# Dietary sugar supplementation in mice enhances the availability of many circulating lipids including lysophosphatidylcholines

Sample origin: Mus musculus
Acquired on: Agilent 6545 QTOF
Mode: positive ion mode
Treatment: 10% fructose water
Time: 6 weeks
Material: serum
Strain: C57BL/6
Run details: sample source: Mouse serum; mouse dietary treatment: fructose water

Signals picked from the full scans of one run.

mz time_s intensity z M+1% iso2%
1254.7 195 2.8e2 - - -
610.8 196 2.9e2 - - -
493.4 196 7.0e2 - - -
390.9 196 3.6e2 - - -
449.3 197 5.4e2 - - -
455.3 197 3.4e2 - - -
748.8 198 1.3e3 - - -
1320.7 198 4.7e2 - - -
471.8 199 4.3e2 - - -
880.6 200 5.6e2 - - -
588.8 200 3.3e2 - - -
748.8 201 1.2e3 - - -
836.6 201 7.2e2 - - -
792.8 201 5.1e2 - - -
806.5 201 3.2e2 - - -
286.3 202 1.3e3 - - -
427.3 202 4.8e2 - - -
412.9 202 2.8e2 - - -
1496.6 203 4.1e2 - - -
837.6 203 2.8e2 - - -
924.8 203 1.0e3 - - -
1474.7 203 4.3e2 - - -
1254.7 204 3.8e2 - - -
284.3 206 7.4e2 - - -
571.3 206 3.8e2 - - -
792.6 207 9.6e2 1 38 -
790.6 207 5.0e2 - - -
1452.7 207 3.0e2 - - -
1078.8 208 5.5e2 - - -
610.8 208 3.1e2 - - -
300.3 208 5.1e2 - - -
470.3 209 5.3e2 - - -
456.3 209 5.0e2 - - -
880.8 209 3.1e2 - - -
748.5 209 1.3e3 1 40 -
535.3 209 5.6e2 - - -
313.1 209 4.5e2 - - -
535.8 209 4.2e2 - - -
1166.7 209 3.0e2 - - -
398.3 210 1.3e3 1 27 -
386.2 210 4.8e2 - - -
716.4 210 1.6e3 1 50 -
483.4 210 4.5e2 - - -
704.5 212 1.6e3 1 38 -
672.4 212 1.4e3 - - -
1100.8 212 8.2e2 - - -
412.9 212 3.4e2 - - -
469.4 213 3.1e2 - - -
588.8 213 3.7e2 - - -
283.2 213 3.0e2 - - -
516.4 214 6.0e2 - - -
293.2 215 3.5e2 - - -
530.4 215 3.0e2 - - -
628.4 215 1.0e3 1 46 -
673.4 216 6.5e2 - - -
512.3 216 6.3e2 - - -
242.9 216 5.0e2 - - -
516.4 217 7.0e2 - - -
253.2 217 6.8e2 - - -
526.3 217 4.6e2 - - -
664.5 218 4.2e2 - - -
390.9 219 3.9e2 - - -
296.3 219 1.0e3 - - -
590.3 220 1.2e3 1 41 -
766.3 220 5.6e2 - - -
550.3 220 3.9e2 - - -
268.3 222 1.5e3 - - -
286.3 222 1.1e3 - - -
620.4 222 4.5e2 - - -
585.4 222 3.7e2 - - -
804.5 223 4.0e2 - - -
578.3 223 3.8e2 - - -
226.3 223 3.1e2 - - -
442.4 223 6.0e2 - - -
584.4 223 5.8e2 - - -
284.3 223 4.3e2 - - -
269.3 223 3.3e2 - - -
406.3 224 3.0e2 - - -
542.3 225 5.0e2 - - -
573.4 225 1.3e3 1 23 -
748.8 225 1.2e3 - - -
440.9 226 3.3e2 - - -
332.3 226 1.6e3 1 23 -
448.3 226 7.3e2 - - -
576.4 226 7.2e2 - - -
814.1 227 8.0e2 1 43 -
792.1 228 7.2e2 1 53 -
763.3 228 1.1e3 1 55 -
777.3 228 5.8e2 - - -
540.3 228 4.3e2 - - -
619.2 228 3.0e2 - - -
614.2 229 1.2e3 1 45 -
362.3 230 5.1e2 - - -
258.3 230 3.9e2 - - -
749.3 230 1.4e3 1 50 -
676.2 231 3.0e2 - - -
532.4 231 7.0e2 - - -
571.4 231 3.9e2 - - -
743.3 232 4.0e2 - - -
424.3 232 1.3e3 - - -
655.3 233 1.4e3 1 49 -
265.3 233 7.7e2 - - -
175.1 233 6.0e2 - - -
756.4 233 3.6e2 - - -
742.3 233 9.1e2 - - -
617.4 234 1.0e3 - - -
548.4 234 3.7e2 - - -
425.3 234 4.5e2 - - -
619.4 234 3.3e2 - - -
563.4 234 2.8e2 - - -
467.4 235 5.8e2 - - -
488.4 235 4.8e2 - - -
526.3 235 4.5e2 - - -
562.4 236 7.5e2 - - -
742.4 236 7.0e2 1 50 -
1320.7 236 3.5e2 - - -
283.2 236 3.7e2 - - -
892.5 236 2.8e2 - - -
515.4 238 3.5e2 - - -
445.3 238 2.7e2 - - -
423.3 239 1.1e3 - - -
444.3 239 4.3e2 - - -
482.3 239 1.2e3 - - -
718.3 240 1.3e3 - - -
259.3 240 4.6e2 - - -
502.3 241 7.0e2 - - -
483.3 241 3.8e2 - - -
916.2 242 3.2e2 - - -
719.3 242 3.9e2 - - -
372.3 243 4.0e2 - - -
466.4 243 4.7e2 - - -
401.3 244 7.3e2 - - -
760.5 245 3.0e2 - - -
214.9 245 2.9e2 - - -
293.3 245 4.0e2 - - -
390.9 245 3.4e2 - - -
474.1 246 4.9e2 - - -
848.5 246 4.1e2 - - -
535.3 246 6.1e2 - - -
372.2 247 9.1e2 - - -
390.9 247 3.3e2 - - -
425.8 248 4.2e2 - - -
1496.6 248 3.4e2 - - -
1342.7 248 2.7e2 - - -
610.8 248 2.5e2 - - -
422.4 248 6.4e2 - - -
357.3 248 6.4e2 - - -
850.5 248 4.7e2 - - -
1474.7 248 3.8e2 - - -
548.3 249 1.4e3 1 33 -
942.6 249 4.5e2 - - -
195.1 249 3.2e2 - - -
448.2 249 5.1e2 - - -
464.2 250 5.6e2 - - -
292.3 250 4.9e2 - - -
491.2 250 3.4e2 - - -
412.9 251 4.5e2 - - -
151.1 251 5.0e2 - - -
480.3 251 4.5e2 - - -
804.5 252 4.4e2 - - -
588.8 252 3.6e2 - - -
892.5 252 3.5e2 - - -
716.4 253 3.2e2 - - -
478.3 253 1.5e3 1 31 -
308.3 253 6.4e2 - - -
501.4 254 4.1e2 - - -
458.3 254 3.7e2 - - -
440.4 254 3.5e2 - - -
1166.7 254 2.9e2 - - -
298.3 255 2.8e2 - - -
898.6 255 6.1e2 - - -
854.6 257 6.4e2 1 59 -
247.2 257 5.7e2 - - -
412.9 258 3.6e2 - - -
683.4 259 2.7e2 - - -
214.9 260 3.2e2 - - -
661.4 261 5.1e2 - - -
543.4 261 3.9e2 - - -
1496.6 261 3.6e2 - - -
508.3 262 1.1e3 - - -
284.3 263 5.4e2 - - -
810.6 263 9.6e2 1 43 -
639.9 263 4.2e2 - - -
456.2 263 3.8e2 - - -
509.3 264 4.7e2 - - -
1166.7 264 3.0e2 - - -
530.4 264 5.8e2 - - -
639.4 264 5.8e2 - - -
764.8 264 3.0e2 - - -
767.5 265 6.8e2 - - -
431.2 265 5.1e2 - - -
327.1 266 4.6e2 - - -
617.4 267 6.0e2 - - -
543.5 267 5.6e2 - - -
529.4 268 1.1e3 - - -
515.4 268 1.0e3 1 42 -
330.3 268 1.7e3 1 26 -
766.5 268 1.3e3 - - -
588.8 268 3.3e2 - - -
638.8 268 3.0e2 - - -
